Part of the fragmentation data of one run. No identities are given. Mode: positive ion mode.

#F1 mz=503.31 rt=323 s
INTENSE | 113.060
MODERATE | 114.063; 133.086
FAINT | 115.064; 117.091; 131.070; 134.089; 139.075; 147.102; 157.086; 159.065; 175.075; 177.112; 247.117; 418.997

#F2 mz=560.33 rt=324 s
INTENSE | 129.055; 133.086
MODERATE | 153.091; 173.060; 175.075; 177.112
FAINT | 117.092; 130.058; 131.070; 134.089; 145.086; 154.095; 171.065; 173.081; 174.063; 175.096; 176.128; 197.081; 201.091; 215.091; 217.086; 219.102; 220.154; 264.180; 334.222; 545.296

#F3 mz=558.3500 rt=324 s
INTENSE | 129.055; 133.086
MODERATE | 153.091; 173.060; 177.112
FAINT | 127.039; 131.070; 132.102; 134.089; 145.050; 154.095; 155.070; 171.065; 173.080; 175.096; 176.128; 197.080; 215.091; 217.085; 220.154; 229.106; 264.181; 290.196; 334.221; 378.248; 440.284; 466.301; 528.338

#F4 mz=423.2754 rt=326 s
INTENSE | 89.060
MODERATE | 99.045; 133.086
FAINT | 59.050; 73.029; 73.066; 80.055; 83.050; 87.045; 90.064; 101.060; 102.068; 103.039; 103.076; 113.060; 124.081; 131.070; 134.089; 139.076; 146.094; 151.096; 177.112

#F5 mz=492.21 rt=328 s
INTENSE | 113.060
MODERATE | 133.086
FAINT | 103.076; 114.063; 177.112; 195.102; 239.128

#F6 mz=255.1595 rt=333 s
INTENSE | 153.091; 209.154
MODERATE | 107.086; 109.102; 123.117; 191.143; 210.157
FAINT | 57.071; 69.071; 83.086; 89.060; 95.086; 98.985; 109.065; 111.081; 121.101; 125.096; 133.101; 149.133; 154.094; 163.148; 165.164; 167.107; 173.133; 192.147; 219.138; 237.148; 255.159

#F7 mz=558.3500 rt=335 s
INTENSE | 133.086; 153.091
MODERATE | 173.060; 177.112
FAINT | 125.097; 129.055; 131.070; 134.089; 135.081; 139.076; 153.055; 154.094; 157.086; 169.122; 171.065; 171.101; 173.045; 175.096; 179.107; 197.081; 197.117; 199.097; 215.091; 215.127; 217.086; 231.122; 241.143; 243.123

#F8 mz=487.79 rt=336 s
INTENSE | 133.086
MODERATE | 177.112
FAINT | 102.068; 103.039; 103.076; 113.060; 114.063; 117.091; 124.081; 125.060; 131.071; 134.089; 143.070; 145.086; 169.086; 231.123

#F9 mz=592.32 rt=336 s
INTENSE | 133.086; 173.044; 205.071; 285.009
MODERATE | 177.112; 239.095; 286.009; 299.061; 355.069
FAINT | 129.055; 131.070; 134.089; 147.101; 159.065; 167.056; 174.048; 206.074; 221.084; 240.095; 268.978; 293.138; 300.062; 303.020; 344.976; 356.070; 418.994; 419.993; 590.281

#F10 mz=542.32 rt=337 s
INTENSE | 113.060
MODERATE | 133.086; 243.123
FAINT | 139.075; 153.091; 157.086; 177.112; 197.117; 199.097; 241.107; 241.143; 244.126

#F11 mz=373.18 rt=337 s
INTENSE | 285.009; 373.183
MODERATE | 91.058; 286.010; 287.007
FAINT | 89.060; 92.057; 93.055; 111.044; 113.060; 129.055; 133.086; 149.045; 167.055; 266.998; 268.978; 269.976; 270.976; 288.007; 299.062; 300.061; 301.060; 303.020; 355.070; 356.071; 357.068

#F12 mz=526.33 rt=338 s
INTENSE | 113.060
MODERATE | 133.086; 243.122
FAINT | 114.063; 125.097; 139.075; 145.086; 153.091; 157.086; 177.112; 199.096; 225.112; 244.126

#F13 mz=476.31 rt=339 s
INTENSE | 133.086
MODERATE | 113.060; 175.075; 177.112; 239.127
FAINT | 101.060; 102.068; 105.034; 106.052; 131.070; 134.089; 139.033; 160.045; 161.046; 167.055; 167.070; 176.078; 182.059; 195.101; 219.101; 225.042; 239.096; 248.033; 263.058; 292.059; 299.061; 336.086; 337.092

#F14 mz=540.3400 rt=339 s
INTENSE | 243.123
MODERATE | 113.060; 199.096; 241.107
FAINT | 125.096; 133.086; 153.091; 171.102; 177.113; 179.107; 181.086; 195.102; 197.081; 197.117; 239.128; 241.143; 242.110; 242.147

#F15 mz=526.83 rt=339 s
INTENSE | 113.060
MODERATE | 133.086; 243.123
FAINT | 114.063; 125.096; 131.070; 134.089; 139.075; 145.086; 153.091; 157.086; 171.101; 177.112; 199.096; 225.112; 244.126

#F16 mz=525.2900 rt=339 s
INTENSE | 113.060; 133.086
MODERATE | 243.123
FAINT | 125.096; 131.070; 134.089; 139.076; 145.086; 153.091; 171.102; 177.112; 181.086; 183.065; 197.118; 199.097; 225.112; 241.108; 241.144; 244.127

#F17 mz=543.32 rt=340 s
INTENSE | 113.060
MODERATE | 243.123
FAINT | 114.063; 125.096; 133.086; 139.075; 153.091; 157.086; 177.112; 199.096; 200.100; 244.126

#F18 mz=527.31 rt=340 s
INTENSE | 113.060
MODERATE | 133.086; 243.123
FAINT | 114.063; 125.096; 134.090; 139.076; 145.086; 153.091; 157.086; 171.101; 177.112; 183.065; 199.096; 244.126

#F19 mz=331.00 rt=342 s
INTENSE | 98.985; 329.157
FAINT | 174.992; 176.989; 295.190

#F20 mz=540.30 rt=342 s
INTENSE | 243.122
MODERATE | 113.060; 133.086; 199.096; 241.107
FAINT | 125.096; 153.091; 171.101; 177.112; 179.107; 181.086; 197.081; 197.117; 239.128; 241.143; 242.110; 287.148

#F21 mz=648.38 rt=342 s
INTENSE | 153.091; 173.060; 175.076
MODERATE | 177.112; 217.087; 219.102; 367.212
FAINT | 134.089; 135.081; 145.050; 145.065; 153.055; 154.094; 155.070; 157.086; 171.066; 173.081; 174.063; 175.097; 189.091; 197.080; 199.096; 201.091; 215.091; 218.090; 239.128; 277.179; 633.346

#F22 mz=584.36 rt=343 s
INTENSE | 241.107
MODERATE | 133.086; 197.081; 199.097; 241.143; 243.123
FAINT | 123.081; 125.096; 151.075; 151.112; 153.091; 177.112; 179.107; 195.101; 197.117; 198.084; 239.128; 240.131; 242.111; 242.146; 285.133

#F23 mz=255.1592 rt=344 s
INTENSE | 153.091; 209.154
MODERATE | 107.086; 109.102; 123.117; 191.143; 210.157
FAINT | 57.071; 69.071; 83.086; 89.060; 98.985; 109.065; 111.081; 121.101; 125.096; 133.101; 139.075; 149.133; 154.095; 163.148; 165.164; 167.107; 173.133; 192.147; 219.138; 237.148; 255.159

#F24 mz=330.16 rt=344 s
INTENSE | 98.985
FAINT | 174.992; 176.989; 330.160

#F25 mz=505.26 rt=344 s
INTENSE | 505.262
MODERATE | 133.086
FAINT | 105.034; 106.052; 113.060; 114.063; 115.039; 115.065; 115.075; 117.092; 124.081; 129.055; 131.070; 134.090; 139.075; 140.079; 163.076; 167.071; 177.112; 181.086; 181.122; 197.117; 225.112; 239.149; 277.141; 295.119; 418.994; 503.250

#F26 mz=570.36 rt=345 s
INTENSE | 133.086
MODERATE | 177.112; 199.096; 225.112; 243.123
FAINT | 125.096; 131.070; 134.089; 139.076; 145.086; 153.091; 157.086; 163.075; 167.070; 171.102; 181.086; 183.066; 183.102; 185.081; 197.118; 226.115; 227.091; 227.128; 241.107; 241.144; 242.110; 242.147; 244.126

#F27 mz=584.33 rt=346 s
INTENSE | 241.107; 243.123
MODERATE | 133.086; 197.081; 197.117; 199.097; 239.128; 241.143
FAINT | 123.081; 125.096; 135.081; 151.076; 151.112; 153.091; 169.123; 171.102; 177.112; 179.107; 181.086; 195.102; 198.121; 240.131; 242.111; 242.147; 287.149

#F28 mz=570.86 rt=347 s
INTENSE | 133.086
MODERATE | 177.112; 243.123
FAINT | 131.071; 134.089; 139.076; 145.086; 157.086; 167.070; 175.096; 183.065; 185.081; 199.096; 225.112; 244.126

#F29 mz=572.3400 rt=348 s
INTENSE | 133.086
MODERATE | 177.112
FAINT | 131.070; 134.089; 139.076; 145.086; 157.086; 159.065; 167.070; 169.086; 175.097; 185.081; 189.112; 199.096; 227.128; 243.123; 244.126; 481.263; 492.177

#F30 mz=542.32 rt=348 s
INTENSE | 113.060
FAINT | 133.086; 139.075; 157.086; 177.112; 197.080; 197.117; 199.096; 241.107; 241.142; 242.110; 243.123

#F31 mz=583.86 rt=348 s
INTENSE | 243.123
MODERATE | 133.086; 197.117; 199.096; 241.107; 241.143
FAINT | 123.081; 125.096; 134.089; 151.075; 151.112; 153.091; 171.102; 177.112; 179.107; 181.086; 195.102; 197.081; 239.128; 242.110; 242.146; 287.149

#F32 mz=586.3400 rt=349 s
INTENSE | 243.123
MODERATE | 133.086; 199.096
FAINT | 125.096; 139.075; 153.091; 157.086; 171.102; 177.112; 181.086; 197.117; 200.100; 241.107; 241.143; 244.126; 245.129; 287.149

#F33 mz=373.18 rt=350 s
INTENSE | 285.009
MODERATE | 91.058; 286.010; 287.007; 373.183
FAINT | 89.060; 92.057; 113.060; 129.054; 133.086; 149.045; 167.056; 266.999; 268.978; 269.977; 270.976; 288.007; 299.062; 300.062; 301.059; 303.019; 355.069; 356.071; 357.068

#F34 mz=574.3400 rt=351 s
INTENSE | 133.086
MODERATE | 177.112
FAINT | 124.081; 125.060; 127.076; 131.070; 134.089; 143.070; 145.086; 167.070; 169.086; 175.097; 185.081; 189.112; 492.176; 493.176; 495.174

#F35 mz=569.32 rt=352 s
INTENSE | 243.123
MODERATE | 133.086; 199.096; 225.112; 241.107; 244.126
FAINT | 123.081; 125.096; 135.081; 139.075; 151.112; 153.091; 157.086; 163.075; 171.102; 177.112; 179.106; 181.086; 181.122; 183.065; 197.081; 197.117; 200.100; 227.129; 241.143; 242.110

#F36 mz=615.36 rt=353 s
INTENSE | 133.086
MODERATE | 177.112; 243.123
FAINT | 131.070; 134.089; 139.075; 145.086; 153.091; 157.086; 159.065; 167.070; 171.102; 175.097; 178.116; 183.065; 183.101; 185.081; 199.096; 225.112; 226.115; 227.092; 227.128; 229.107; 244.126; 273.132; 287.007; 357.067; 358.069

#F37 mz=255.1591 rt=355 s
INTENSE | 153.091; 209.154
MODERATE | 107.086; 109.102; 123.117; 191.143; 210.157
FAINT | 57.071; 69.071; 83.086; 89.060; 98.985; 109.065; 111.081; 121.101; 125.096; 133.101; 139.075; 149.133; 154.094; 163.148; 165.164; 167.107; 173.133; 192.147; 219.138; 237.148; 255.159

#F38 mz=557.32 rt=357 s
INTENSE | 133.086; 153.091
MODERATE | 177.112
FAINT | 117.091; 124.081; 131.070; 134.089; 139.076; 146.094; 154.094; 155.099; 239.128

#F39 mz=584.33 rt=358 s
INTENSE | 241.107; 243.122
MODERATE | 133.086; 197.081; 197.117; 199.096; 239.128; 241.144
FAINT | 123.081; 125.096; 141.055; 151.075; 151.112; 153.091; 155.070; 169.086; 171.101; 177.112; 179.107; 195.102; 198.084; 198.120; 240.131; 242.110; 242.146; 285.134

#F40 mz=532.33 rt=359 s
INTENSE | 133.086
MODERATE | 113.060; 177.112; 239.095
FAINT | 114.064; 115.039; 117.092; 131.070; 134.089; 145.086; 147.102; 163.015; 163.075; 167.056; 173.059; 175.075; 175.096; 197.117; 217.086; 221.085; 225.043; 235.096; 240.096; 241.143; 277.180; 299.061; 323.186; 367.212

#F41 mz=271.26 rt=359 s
INTENSE | 209.154; 255.159
MODERATE | 237.148; 256.162
FAINT | 57.071; 71.086; 85.102; 103.076; 109.101; 123.117; 153.091; 191.143; 210.157; 219.138; 229.216; 238.152; 271.263

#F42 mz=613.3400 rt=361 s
INTENSE | 243.123
MODERATE | 133.086; 199.097; 241.107; 244.126
FAINT | 139.075; 151.075; 153.091; 157.086; 171.102; 177.113; 179.107; 181.086; 183.066; 197.081; 197.118; 200.099; 225.112; 227.127; 239.096; 241.144; 242.110; 285.010; 286.009; 299.062; 355.070; 356.070; 357.067

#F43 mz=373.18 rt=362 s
INTENSE | 285.009
MODERATE | 91.058; 286.010; 287.007; 373.183
FAINT | 89.060; 92.057; 93.055; 113.060; 129.055; 133.086; 149.045; 167.055; 266.999; 268.977; 269.978; 270.976; 288.007; 299.061; 300.062; 301.060; 303.020; 355.070; 356.070; 357.067

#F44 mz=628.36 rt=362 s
INTENSE | 241.107; 243.123
MODERATE | 133.086; 197.081; 199.097
FAINT | 151.075; 153.091; 171.102; 177.112; 179.107; 181.086; 195.102; 197.117; 198.084; 239.128; 241.143; 242.110; 285.134; 287.149

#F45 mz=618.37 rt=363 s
INTENSE | 133.086
MODERATE | 169.086; 177.112
FAINT | 131.071; 134.089; 139.075; 140.078; 143.070; 145.086; 153.091; 157.086; 167.070; 170.090; 173.060; 175.096; 185.081; 197.117; 225.111; 229.106; 239.127; 241.143; 273.134; 293.138; 383.119; 521.236; 536.204; 537.202; 539.200

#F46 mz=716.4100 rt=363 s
INTENSE | 241.107
MODERATE | 243.122
FAINT | 151.075; 177.112; 179.107; 195.102; 197.081; 197.117; 199.097; 223.097; 239.128; 241.143; 242.110; 243.086; 267.123; 285.134

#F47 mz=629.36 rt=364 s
INTENSE | 241.107; 243.123
MODERATE | 133.086; 197.081; 199.097; 242.110
FAINT | 133.065; 151.075; 153.091; 171.102; 177.112; 179.107; 197.117; 198.084; 200.100; 241.142; 242.147; 244.126; 285.133

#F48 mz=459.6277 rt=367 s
INTENSE | 113.060
MODERATE | 114.063; 133.086
FAINT | 101.060; 102.068; 115.064; 115.075; 131.070; 134.089; 145.086; 157.086; 167.055; 177.112; 359.028

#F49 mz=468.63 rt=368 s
INTENSE | 133.086; 153.091
FAINT | 109.065; 113.060; 115.039; 131.071; 141.091; 177.112; 221.137

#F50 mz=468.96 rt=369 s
INTENSE | 133.086; 153.091
FAINT | 101.060; 102.068; 109.065; 113.060; 115.039; 131.070; 134.089; 154.094; 177.112

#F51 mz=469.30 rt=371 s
INTENSE | 133.086; 153.091
FAINT | 101.060; 102.068; 109.065; 113.060; 115.039; 131.071; 134.089; 154.094; 177.112

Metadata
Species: Theonella swinhoei
Instrument: Q Exactive
Preparation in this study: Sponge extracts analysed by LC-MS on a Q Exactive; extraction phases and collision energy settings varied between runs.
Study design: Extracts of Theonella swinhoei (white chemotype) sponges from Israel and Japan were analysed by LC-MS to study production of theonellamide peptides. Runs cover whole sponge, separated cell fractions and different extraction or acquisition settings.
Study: Theonella swinhoei (white chemotype)
